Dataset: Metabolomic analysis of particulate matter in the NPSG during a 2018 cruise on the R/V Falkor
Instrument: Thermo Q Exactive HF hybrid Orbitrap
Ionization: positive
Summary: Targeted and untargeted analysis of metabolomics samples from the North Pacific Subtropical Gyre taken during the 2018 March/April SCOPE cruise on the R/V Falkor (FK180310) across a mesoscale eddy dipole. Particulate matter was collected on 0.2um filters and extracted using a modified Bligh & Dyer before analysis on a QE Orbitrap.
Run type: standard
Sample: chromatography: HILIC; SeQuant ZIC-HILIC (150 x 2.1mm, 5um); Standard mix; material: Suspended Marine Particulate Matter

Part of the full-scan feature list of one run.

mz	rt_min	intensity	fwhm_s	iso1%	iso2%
95.546	7.64	6.2e4	6	-	-
94.053	7.64	6.0e4	7	-	-
180.077	7.65	9.6e4	12	-	-
139.475	7.65	9.2e4	11	-	-
138.628	7.65	9.1e4	12	-	-
142.086	7.65	8.0e4	66	-	-
147.081	7.65	6.7e4	16	-	-
243.073	7.65	6.6e4	7	-	-
331.175	7.65	6.1e4	11	-	-
222.149	7.65	6.0e4	13	-	-
191.107	7.65	5.9e4	18	-	-
175.112	7.65	5.9e4	11	-	-
228.159	7.65	4.9e4	16	-	-
222.170	7.67	6.5e4	12	-	-
160.202	7.68	1.1e5	11	-	-
139.136	7.68	9.3e4	7	-	-
410.238	7.68	5.8e4	16	-	-
304.212	7.68	5.2e4	6	-	-
172.116	7.70	1.0e5	161	-	-
199.133	7.70	6.2e4	52	-	-
107.050	7.70	5.3e4	11	-	-
143.067	7.71	1.2e5	42	-	-
70.066	7.71	1.1e5	32	-	-
239.985	7.71	9.9e4	42	-	-
188.092	7.71	6.1e4	12	-	-
83.050	7.71	5.8e4	46	-	-
85.077	7.71	5.7e4	8	-	-
184.105	7.71	5.0e4	46	-	-
368.228	7.73	7.7e4	17	-	-
113.096	7.73	6.0e4	37	-	-
352.233	7.73	6.0e4	19	-	-
212.074	7.73	5.9e4	11	-	-
278.211	7.73	5.6e4	14	-	-
284.295	7.74	7.3e4	67	-	-
274.274	7.74	6.4e4	39	-	-
272.149	7.74	5.7e4	51	-	-
271.117	7.74	5.6e4	11	-	-
153.102	7.74	4.4e4	9	-	-
195.088	7.74	4.4e4	6	-	-
221.154	7.74	4.2e4	7	-	-
